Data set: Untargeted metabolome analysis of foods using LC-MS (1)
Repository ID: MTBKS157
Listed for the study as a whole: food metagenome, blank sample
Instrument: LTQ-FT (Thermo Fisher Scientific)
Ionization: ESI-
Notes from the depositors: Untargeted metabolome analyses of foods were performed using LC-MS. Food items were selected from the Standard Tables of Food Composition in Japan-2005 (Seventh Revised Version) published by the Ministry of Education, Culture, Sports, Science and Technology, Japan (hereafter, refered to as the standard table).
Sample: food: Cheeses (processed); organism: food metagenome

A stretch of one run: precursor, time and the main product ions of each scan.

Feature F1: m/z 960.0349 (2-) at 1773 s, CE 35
420.3817;320, 424.4166;68, 442.3752;165, 504.4120;118, 509.2681;65, 522.1472;57, 539.3741;136, 556.4373;74, 574.2814;108, 663.5744;57, 693.4957;49, 806.5154;82, 814.7286;111, 912.7391;53, 913.7697;60, 925.8423;74, 926.6902;177, 930.5535;804, 931.5895;532, 942.4391;785, 943.4728;999, 944.5673;177

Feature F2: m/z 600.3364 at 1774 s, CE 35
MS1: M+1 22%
197.1298;109, 223.9755;43, 241.1360;999, 243.1974;362, 244.2736;37, 259.1195;67, 340.2225;412, 358.3871;46, 452.3414;22, 453.4333;89, 469.3074;41, 556.5028;22, 582.3002;270, 583.4882;409

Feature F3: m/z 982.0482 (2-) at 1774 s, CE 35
457.3211;68, 483.2358;61, 619.5237;53, 650.2070;48, 716.7858;128, 755.3936;54, 801.1244;113, 805.1173;206, 808.5530;146, 859.8618;89, 866.7258;75, 884.5242;59, 900.6094;73, 911.8665;196, 916.4187;118, 920.3909;59, 961.5382;232, 964.2991;999, 967.1597;117, 1575.7469;165, 1877.0919;45, 1889.4332;422

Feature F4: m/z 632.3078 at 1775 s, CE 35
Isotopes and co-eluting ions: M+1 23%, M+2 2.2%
448.4231;22, 597.3641;999, 614.3441;795, 615.3703;29

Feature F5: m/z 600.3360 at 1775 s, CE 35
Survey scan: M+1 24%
197.1588;118, 224.2101;34, 241.1144;999, 243.1620;390, 244.2573;58, 259.1655;73, 338.1978;21, 340.1674;483, 358.3418;60, 453.3638;129, 556.5515;22, 565.2948;28, 581.6951;20, 582.4067;212, 583.4300;504

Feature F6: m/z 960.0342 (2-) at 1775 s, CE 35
420.3541;294, 421.2900;67, 442.3526;240, 491.4639;77, 509.2545;98, 521.4847;73, 522.4309;79, 539.4408;223, 540.5027;113, 557.5438;63, 574.3942;188, 693.4246;110, 899.7130;60, 903.4421;51, 912.5517;115, 913.5329;73, 926.3828;180, 930.5208;999, 931.5357;782, 942.4216;899, 943.5652;974, 944.5009;73

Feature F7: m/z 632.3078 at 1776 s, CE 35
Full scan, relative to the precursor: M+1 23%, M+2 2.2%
597.4389;886, 598.4373;664, 614.3803;999, 615.3469;563

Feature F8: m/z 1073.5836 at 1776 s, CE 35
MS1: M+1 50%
750.3142;342, 941.7706;999, 975.0586;363

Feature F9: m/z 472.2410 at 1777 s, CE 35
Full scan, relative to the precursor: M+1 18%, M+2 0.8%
339.2675;281, 340.2673;71, 357.3079;377, 411.4082;23, 436.3357;55, 454.2885;999, 455.2036;141

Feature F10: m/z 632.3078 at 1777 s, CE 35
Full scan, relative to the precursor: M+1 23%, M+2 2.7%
448.2789;23, 597.3682;999, 614.3474;821, 615.3926;24

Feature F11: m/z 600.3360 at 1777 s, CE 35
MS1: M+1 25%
197.0917;83, 209.0085;21, 224.1003;47, 241.1291;999, 243.1806;413, 244.1510;81, 259.2561;86, 321.1182;23, 339.3425;36, 340.3256;426, 358.2449;58, 452.8444;63, 453.4588;105, 469.2249;22, 471.2769;30, 564.9525;28, 582.3655;244, 583.3435;521

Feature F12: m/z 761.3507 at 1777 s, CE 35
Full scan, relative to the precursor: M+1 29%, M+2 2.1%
517.4259;23, 597.4186;322, 615.4558;52, 725.4160;134, 743.3681;999
